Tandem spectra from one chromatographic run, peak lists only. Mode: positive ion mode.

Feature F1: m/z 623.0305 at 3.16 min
strong (>30%): 289.9401 331.9558 393.9689 455.9919 540.0076 558.0125 623.0281
medium (5-30%): 199.1385 247.9347 287.9476 325.1844 373.9619 411.9763 413.9788 415.9704 475.9941 477.9911 559.0142

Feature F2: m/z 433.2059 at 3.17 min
strong (>30%): 433.2035
medium (5-30%): 120.0804 166.0862 169.0963 187.1039 187.1479 189.1215 201.0844 215.1024 215.1369 217.1170 217.1571 219.1341 231.1693 239.1001 246.1421 284.1590 327.1603

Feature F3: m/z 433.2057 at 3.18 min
strong (>30%): 433.2038
medium (5-30%): 110.0717 120.0797 129.0630 129.1045 132.1000 136.0705 145.0629 163.0948 172.0733 173.1249 187.1065 201.0887 215.1402 217.1183 279.1335 318.1897 413.2406

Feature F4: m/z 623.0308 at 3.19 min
strong (>30%): 393.9703 415.9706 477.9899 540.0059 558.0181 623.0294
medium (5-30%): 159.0768 289.9444 290.9263 295.1776 329.9543 331.9524 336.9438 351.9612 413.9743 444.2120 455.9862 475.9933

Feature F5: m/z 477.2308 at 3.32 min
strong (>30%): 477.2318
medium (5-30%): 136.0750 173.1246 215.1393 261.1462 474.2592 475.2610
weak (<5%): 123.0449 129.1002 186.1226 187.1440 197.1292 201.1216 228.0965 242.1503 243.1358 295.1676 475.2174

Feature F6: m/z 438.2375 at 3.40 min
strong (>30%): 110.0688 120.0798 129.1017 136.0760 161.0574 199.1046 215.1377 226.1174 253.1185 272.1646 300.2018 311.0542 329.6783 438.2367
medium (5-30%): 130.0902 132.0809 372.2287 394.2379

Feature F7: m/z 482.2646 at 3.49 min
strong (>30%): 187.1078 482.2648
medium (5-30%): 110.0711 136.0763 137.0568 149.0595 155.0835 159.0948 176.0664 183.1156 201.1253 228.1339 300.0702 312.1964 359.1583 409.2043 479.2602 480.2563

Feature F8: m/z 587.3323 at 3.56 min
strong (>30%): 587.3293
medium (5-30%): 133.0853 155.0703 177.1141 183.1145 201.1226 211.1069 229.1533 339.1663 340.1689 349.1830 356.1926 357.1775 359.2284 397.1843 470.2571 499.2724 569.3223

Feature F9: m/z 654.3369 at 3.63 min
strong (>30%): 654.3387
weak (<5%): 120.0784 136.0786 147.1099 159.1134 166.0928 201.1238 205.0984 226.1212 243.1326 245.1237 257.1529 305.1618 306.1396 492.2491 618.2646 634.3705 652.2994

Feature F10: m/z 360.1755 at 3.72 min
strong (>30%): 199.1805 227.1757 360.1751
medium (5-30%): 116.0680 120.0794 133.0871 186.0854 200.1844 208.1042 228.1787 230.1134 245.1876 305.1594 347.1676 349.1830 349.6886 358.1847 358.2672

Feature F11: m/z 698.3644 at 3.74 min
strong (>30%): 698.3634
medium (5-30%): 136.0767 143.1165 228.1296 695.1779
weak (<5%): 120.0807 163.0401 380.2178 578.1698 694.4106 695.3146

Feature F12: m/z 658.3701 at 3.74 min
strong (>30%): 658.3683
medium (5-30%): 120.0789
weak (<5%): 136.0751 143.1178 187.1040 196.1009 254.1450 263.1457 279.0985 320.1881 345.1422 380.2056 432.1996 638.3911 644.1958 648.8000 655.3392 656.2822

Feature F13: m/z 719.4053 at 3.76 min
strong (>30%): 133.0869 719.4014
medium (5-30%): 99.0446 155.0668 177.1143 179.0703 215.1356 229.1537 233.0967 243.1238 245.1401 287.1597 305.1573 312.9682 349.1820 393.2103 435.2150 631.3543

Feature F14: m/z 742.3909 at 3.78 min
strong (>30%): 742.3915
medium (5-30%): 299.0567 451.1020 721.4014
weak (<5%): 120.0779 129.1038 139.0489 215.0755 229.1534 230.0898 274.0902 425.0825 579.1433 738.4426 739.3719 739.4335 739.8672 740.3571

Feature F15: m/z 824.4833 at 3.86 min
strong (>30%): 824.4831
medium (5-30%): 133.0851 155.0692 177.1115 229.1557 807.4536 808.4612
weak (<5%): 111.0458 129.0505 156.0732 173.0818 173.1273 179.1246 217.1071 239.1508 245.1210 287.1477 294.1777

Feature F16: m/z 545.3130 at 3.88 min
strong (>30%): 133.0856 534.2928 534.7943
medium (5-30%): 111.0435 155.0718 177.1119 199.0950 239.1500 261.1281 287.1501 305.1582 327.2019 349.1830 393.2080 437.2351 535.2951 542.2806 542.7759

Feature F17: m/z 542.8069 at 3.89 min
strong (>30%): 133.0853 523.3015 534.2930 534.7954
medium (5-30%): 177.1115 195.1217 217.1047 261.1316 283.1764 287.1478 305.1572 327.1976 349.1830 393.2075 437.2346 523.8036 531.8156 535.2964

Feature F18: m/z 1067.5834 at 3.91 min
strong (>30%): 1067.5807
medium (5-30%): 133.0890 215.1368 287.1483 1063.6375 1065.6399
weak (<5%): 243.1272 263.1042 375.1925 1062.6216 1064.6288

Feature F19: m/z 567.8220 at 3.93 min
strong (>30%): 133.0642 133.0861 177.1122 247.0586 261.1307 287.1476 393.2100 437.2327 556.3051 556.8054 557.3142 564.7932
medium (5-30%): 277.1063 289.0688 305.1579 349.1840 481.2640 565.2903

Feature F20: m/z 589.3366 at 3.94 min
strong (>30%): 133.0862 578.3198 578.8220 579.3235 586.3048 586.8229 587.3311
medium (5-30%): 155.0693 177.1111 217.1046 261.1314 283.1740 305.1563 393.2094 437.2336 481.2632 579.8243 587.8287

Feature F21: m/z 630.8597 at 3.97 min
strong (>30%): 133.0866 177.1118 327.1994 619.8694 620.3707 622.3462 622.8503 628.3790 628.8861 630.8569
medium (5-30%): 239.1473 283.1750 287.1482 331.1774 371.2274 393.2089 481.2600 623.3517

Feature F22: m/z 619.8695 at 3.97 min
strong (>30%): 133.0858 155.0684 177.1128 283.1729 331.1734 437.2361 481.2589 540.0050 611.3541 611.8575 619.8740
medium (5-30%): 111.0423 195.1220 215.1409 239.1501 287.1451 375.1974 393.2121

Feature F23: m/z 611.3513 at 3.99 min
strong (>30%): 133.0861 177.1118 261.1318 600.3354 600.8357 608.3160 608.8380 609.3424
medium (5-30%): 111.0430 221.1369 243.1231 287.1474 327.2013 349.1841 393.2102 437.2353 481.2635 601.3367

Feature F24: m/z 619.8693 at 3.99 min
strong (>30%): 133.0859 177.1134 611.3543 611.8569 619.8705
medium (5-30%): 155.0689 175.0970 195.1235 239.1495 243.1209 261.1289 331.1756 349.1847 393.2098 437.2346 481.2630 540.0028 612.3575

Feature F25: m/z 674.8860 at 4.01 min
strong (>30%): 133.0854 177.1120 663.8928 664.3962 666.3713 666.8746 674.8854
medium (5-30%): 217.1060 261.1309 349.1858 371.2261 393.2090 437.2343 481.2597 664.9034 667.3710 672.4072 672.9108

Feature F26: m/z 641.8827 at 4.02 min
strong (>30%): 133.0864 177.1115 633.3672 633.8715 641.8829
medium (5-30%): 111.0436 155.0699 195.1208 199.0973 239.1512 243.1234 283.1737 305.1585 331.1745 349.1802 393.2105 437.2338 634.3729

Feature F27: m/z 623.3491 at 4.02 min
strong (>30%): 133.0848 177.1127 199.0955 261.1290 283.1746 287.1479 305.1552 349.1853 393.2067 437.2343 463.2511 477.9861 481.2603 525.2886 540.0033 611.3541 611.8593 620.3704

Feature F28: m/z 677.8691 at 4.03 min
strong (>30%): 133.0856 177.1118 283.1756 666.3751 666.8734 674.8831 675.3893 677.8737
medium (5-30%): 134.0887 175.0963 239.1491 261.1305 305.1576 327.2020 375.2040 481.2610 667.3760 675.8852

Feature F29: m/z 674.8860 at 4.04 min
strong (>30%): 133.0862 177.1120 663.8961 664.3976 666.3735 666.8741 674.8853
medium (5-30%): 221.1390 283.1727 305.1573 393.2115 481.2639 655.3826 655.8842 664.8975 667.3741 672.4077 672.9116

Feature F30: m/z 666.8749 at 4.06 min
strong (>30%): 133.0857 177.1108 663.8915 664.3954 666.8775
medium (5-30%): 221.1391 261.1316 283.1742 305.1590 349.1848 393.2095 437.2353 481.2580 525.2885 569.3124 655.3798 655.8847 664.8967

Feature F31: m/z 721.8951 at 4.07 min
strong (>30%): 133.0862 177.1116 710.8987 718.9117 719.4108 719.9157 721.8963
medium (5-30%): 221.1366 283.1760 305.1574 327.1993 349.1827 371.2271 393.2072 415.2534 569.3115 710.3972 718.3762

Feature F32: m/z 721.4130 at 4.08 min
strong (>30%): 133.0861 710.3979 718.9117 719.4141
medium (5-30%): 134.0902 177.1119 195.1212 305.1552 349.1844 371.2266 393.2053 415.2548 437.2367 481.2607 525.2856 710.8998 711.4030 718.3812

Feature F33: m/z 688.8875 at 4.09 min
strong (>30%): 133.0859 177.1116 305.1567 685.9070 686.4135 688.8865
medium (5-30%): 139.0372 155.0695 239.1489 287.1494 349.1842 393.2093 437.2338 481.2601 525.2868 569.3175 677.3988 686.9073

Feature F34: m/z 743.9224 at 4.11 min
strong (>30%): 133.0856 740.9242 741.4279 741.9280
medium (5-30%): 177.1125 239.1486 305.1566 349.1826 393.2102 437.2372 481.2648 525.2875 569.3129 732.4183 732.9128 733.4104 733.9093 740.3937

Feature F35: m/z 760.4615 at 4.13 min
strong (>30%): 133.0857 177.1122 751.9514 760.4604
medium (5-30%): 131.0685 155.0695 175.0950 199.0936 221.1406 327.2023 349.1834 375.2003 481.2626 525.2899 752.4505 752.9536 754.4290 754.9226

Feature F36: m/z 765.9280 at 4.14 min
strong (>30%): 133.0859 177.1108 762.9348 763.4423 763.9411 765.9194
medium (5-30%): 283.1742 305.1575 393.2094 437.2382 463.2561 481.2606 525.2858 569.3162 613.3367 754.4264 754.9265 762.4135

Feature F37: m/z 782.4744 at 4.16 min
strong (>30%): 133.0858 177.1118 782.4724
medium (5-30%): 178.1146 243.1233 287.1516 349.1825 393.2078 437.2376 481.2610 525.2920 569.3170 613.3395 773.9587 774.4604 774.9653 776.4340 776.9413

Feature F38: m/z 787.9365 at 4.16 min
strong (>30%): 133.0851 177.1122 784.9520 785.4542 785.9530 787.9366
medium (5-30%): 178.1175 221.1371 239.1452 243.1241 305.1567 349.1789 393.2086 437.2336 569.3091 776.4418 776.9299 777.4399

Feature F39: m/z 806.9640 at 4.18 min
strong (>30%): 133.0857 177.1119 804.4862 806.9622
medium (5-30%): 113.0580 131.0690 155.0700 175.0977 283.1792 305.1528 327.2021 349.1854 437.2328 481.2638 525.2889 569.3231 613.3408 804.9887

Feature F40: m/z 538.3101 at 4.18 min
strong (>30%): 133.0847 177.1119
medium (5-30%): 137.0602 151.0939 195.1201 221.1378 239.1504 243.1217 283.1754 327.1994 349.1844 371.2271 375.1978 393.2095 415.2533 437.2364 459.2763 481.2628

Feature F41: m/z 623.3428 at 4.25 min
strong (>30%): 344.1737 393.9674 467.2369 475.9923 477.9879 540.0057 591.3166 592.3184
medium (5-30%): 133.0848 301.1526 333.9508 351.9598 413.9752 466.2339 468.2421 558.0154 593.3198 623.3433

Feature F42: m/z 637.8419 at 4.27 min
strong (>30%): 229.1549
medium (5-30%): 121.0853 177.1123 226.1190 230.1559 261.1570 305.1645 318.1882 333.1555 345.1771 355.1572 443.1112 475.2885 517.3057 545.3029 583.3100 619.3406 636.3091

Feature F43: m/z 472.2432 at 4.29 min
strong (>30%): 180.1022
medium (5-30%): 124.0745 168.0663 181.1038 301.1529 303.1706 345.1461 346.1435 347.1585 348.1622 470.2262 472.2426
weak (<5%): 162.0927 166.0831 199.1049 199.1796 304.1714 469.3109

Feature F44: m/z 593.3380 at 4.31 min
strong (>30%): 343.1681 344.1745 345.1764 591.3204 593.3354
medium (5-30%): 164.0706 271.1437 285.1599 343.7802 346.1778 466.2341 467.2399 468.2488 469.2541
weak (<5%): 180.1016 269.1284 325.1556 344.7826

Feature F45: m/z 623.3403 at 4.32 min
strong (>30%): 373.1756 374.1768 589.2976 591.3179 621.3270
medium (5-30%): 299.1412 343.1652 344.1722 348.2046 413.9747 455.9900 464.2179 466.2320 467.2324 496.2428 497.2476 540.0052 592.3196

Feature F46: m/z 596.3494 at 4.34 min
strong (>30%): 343.1660 344.1732 345.1778 593.3315 594.3356
medium (5-30%): 285.1593 346.1807 470.2639 596.3510
weak (<5%): 166.0862 180.1016 468.2471 469.2542 471.2666 592.3217

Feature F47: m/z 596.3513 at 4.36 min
strong (>30%): 343.1651 344.1717 345.1795 470.2643 593.3297 594.3329
medium (5-30%): 166.0865 180.1011 285.1601 346.1812 471.2666 596.3516
weak (<5%): 126.0904 347.1865 468.2462 469.2532 472.2711 592.3219

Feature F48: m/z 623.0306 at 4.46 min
strong (>30%): 475.9925 540.0045 558.0101 589.3028 621.3284 623.0318
medium (5-30%): 166.0861 269.9351 289.9432 291.9390 333.9460 351.9597 373.1722 413.9762 457.9846 465.2198 477.9886 591.3077

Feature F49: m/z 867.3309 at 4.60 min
strong (>30%): 139.0377 180.1007 283.0607 303.1698 466.1494 467.1492 577.1689 591.2310 742.2451
medium (5-30%): 166.0839 179.0352 301.0690 304.1151 407.1110 578.1752 591.3123 592.2311 743.2480

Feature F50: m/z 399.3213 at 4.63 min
strong (>30%): 272.1261
medium (5-30%): 131.0818 175.0720 212.1076 228.1595 245.1836 257.1055 258.1105 273.1281 348.2843 361.2826 362.2893 379.2915 380.2951 381.3075 397.2711 397.3026 399.3235

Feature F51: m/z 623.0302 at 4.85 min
strong (>30%): 329.9649 540.0023 623.0297
medium (5-30%): 177.1111 210.1067 212.0685 331.9521 333.9440 373.9613 393.9718 411.9791 413.9746 415.9756 455.9874 475.9905 479.0007 541.0080 558.0178

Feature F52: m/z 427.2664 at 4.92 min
strong (>30%): 175.1134 193.1234 223.1554 272.1752 317.2216 335.2354 336.2445 353.2475 354.2526 355.2585 371.2555 372.2593 389.2641 390.2723 391.2634 409.2208 427.2619
medium (5-30%): 211.1201

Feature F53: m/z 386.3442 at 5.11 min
strong (>30%): 367.3315 368.3325
medium (5-30%): 333.2964 350.3062 351.3073 369.3344 386.3444
weak (<5%): 109.1031 126.0880 168.1397 180.0523 353.2500 357.1707 367.2903 368.1982 370.3411

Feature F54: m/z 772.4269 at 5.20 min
strong (>30%): 180.1019 303.1695 357.1813 358.1864 482.2643 483.2670
medium (5-30%): 181.1036 304.1746 345.1817 359.1880 468.2513 470.2680 647.3405 648.3482 772.4245
weak (<5%): 360.1858 365.2295 522.2519

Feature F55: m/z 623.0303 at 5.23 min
strong (>30%): 373.9619 475.9897 539.9979 558.0164 623.0313
medium (5-30%): 245.9414 288.9282 289.9405 310.9955 311.9450 331.9581 351.9603 393.9706 413.9713 457.9811 477.9896 603.3045 621.3492

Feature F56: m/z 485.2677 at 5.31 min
strong (>30%): 162.1116
medium (5-30%): 145.1011 163.1140 173.1297 357.2802 426.1965 433.2996 483.2901 485.2696
weak (<5%): 105.0690 180.1047 282.1472 342.1720

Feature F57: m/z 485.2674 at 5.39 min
strong (>30%): 162.1124 485.2667
medium (5-30%): 133.1055 147.0777 163.1139 164.1152 177.1272 203.1430 324.1614 413.3032 426.1959 431.3155 432.3116 483.2471 483.3215
weak (<5%): 157.1066 159.1143 161.1313

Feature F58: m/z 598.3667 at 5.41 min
strong (>30%): 180.1014
medium (5-30%): 181.1050 303.1701 304.1730 305.1835 306.1891 595.3408
weak (<5%): 124.0747 126.0907 182.1085 345.1758 469.2488 470.2593 596.3448

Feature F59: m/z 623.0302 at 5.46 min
strong (>30%): 540.0056 623.0307
medium (5-30%): 252.9295 269.9468 289.9456 290.0106 291.9338 299.2643 301.1575 331.9490 334.9325 351.9597 353.9604 393.9665 413.9710 455.9924 475.9938 477.9869

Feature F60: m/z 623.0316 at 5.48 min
strong (>30%): 393.9711 540.0051 623.0320
medium (5-30%): 245.9349 287.9435 288.9270 289.9399 291.9385 329.9561 331.9520 351.9562 352.9376 413.9717 415.9694 455.9854 475.9906 477.9925 558.0179

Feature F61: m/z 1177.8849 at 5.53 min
strong (>30%): 357.2794 375.2900
medium (5-30%): 339.2673 358.2811 376.2920 749.5706 750.5718 785.5905
weak (<5%): 340.2701 359.2845 751.5774 767.5809 786.5945

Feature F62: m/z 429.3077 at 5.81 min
strong (>30%): 429.3069
medium (5-30%): 119.0844 135.0778 371.2569 373.2669 392.2934 409.3412 415.2061

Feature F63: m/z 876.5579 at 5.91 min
strong (>30%): 299.2574 484.2662
medium (5-30%): 106.0466 155.0104 173.0233 300.2599 312.2524 379.2245 380.2438 466.2538 485.2707 486.2706
weak (<5%): 260.0522 437.2659 467.2601 482.2090 483.2176 487.2654

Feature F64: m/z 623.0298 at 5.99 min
strong (>30%): 331.9526 357.2775 358.2832 540.0062 623.0272
medium (5-30%): 311.9473 333.9490 339.2686 359.2871 393.9693 415.9694 419.1859 420.1949 421.1792 441.1896 455.9849 475.9982 477.9872

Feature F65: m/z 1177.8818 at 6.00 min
strong (>30%): 357.2820 358.2832 785.5952 786.5978
medium (5-30%): 339.2680 359.2848 375.2899 787.5994
weak (<5%): 195.1378 215.1807 321.2578 340.2714 357.8983 376.2921 788.5998

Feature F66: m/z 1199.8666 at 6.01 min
strong (>30%): 415.2837 416.2859 807.5759
medium (5-30%): 433.2924 808.5780 809.5805
weak (<5%): 417.2885 434.2957

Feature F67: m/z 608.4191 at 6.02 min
strong (>30%): 357.2784 449.2561 608.4210
medium (5-30%): 201.1673 215.1806 217.1950 221.1526 247.1709 275.2019 339.2681 358.2860 383.3364 413.2346 414.2372 431.2487 432.2498 450.2632 467.2689

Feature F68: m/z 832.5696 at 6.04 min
strong (>30%): 299.2586 440.2778
medium (5-30%): 300.2610 422.2666 441.2805
weak (<5%): 268.2625 357.2786 358.2806 379.2225 383.3285 442.2841

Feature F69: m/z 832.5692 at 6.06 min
strong (>30%): 299.2573 440.2773
medium (5-30%): 155.0102 216.0615 300.2616 357.2789 375.2910 379.2260 383.3316 401.3366 419.3495 422.2687 437.1941 441.2747 443.2799
weak (<5%): 384.3357 438.2002 442.2741

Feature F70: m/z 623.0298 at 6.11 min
strong (>30%): 289.9464 331.9510 351.9597 393.9691 413.9727 455.9863 475.9933 477.9881 540.0036 623.0336
medium (5-30%): 155.0123 191.9571 243.9355 267.9415 274.9307 373.9528 415.9718 558.0119

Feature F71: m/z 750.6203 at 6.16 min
strong (>30%): 282.2799 300.2906
medium (5-30%): 252.2675 264.2679 283.2825 301.2922
weak (<5%): 211.2010 284.2849 302.2939 750.6224

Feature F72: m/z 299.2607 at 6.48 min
strong (>30%): 284.2948
medium (5-30%): 254.2834 266.2838
weak (<5%): 95.0856 109.1025 123.1168 240.2679 282.2799

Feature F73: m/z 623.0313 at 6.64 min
strong (>30%): 393.9718 413.9755 455.9867 475.9925 477.9870 540.0035 623.0263
medium (5-30%): 125.9969 155.0077 245.9366 247.9268 287.9500 311.9452 331.9496 333.9448 353.9544 541.0157 558.0145

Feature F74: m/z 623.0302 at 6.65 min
strong (>30%): 289.9432 351.9571 393.9723 413.9754 415.9690 455.9862 475.9911 477.9879 540.0070 558.0156 623.0294
medium (5-30%): 155.0167 329.9570 331.9486 332.9553 353.9586 371.9737 541.0062

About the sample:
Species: Homo sapiens
Mass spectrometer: maXis
Study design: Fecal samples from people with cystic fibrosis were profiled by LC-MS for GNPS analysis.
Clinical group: cystic fibrosis
Material: feces
Project: CF Fecal study
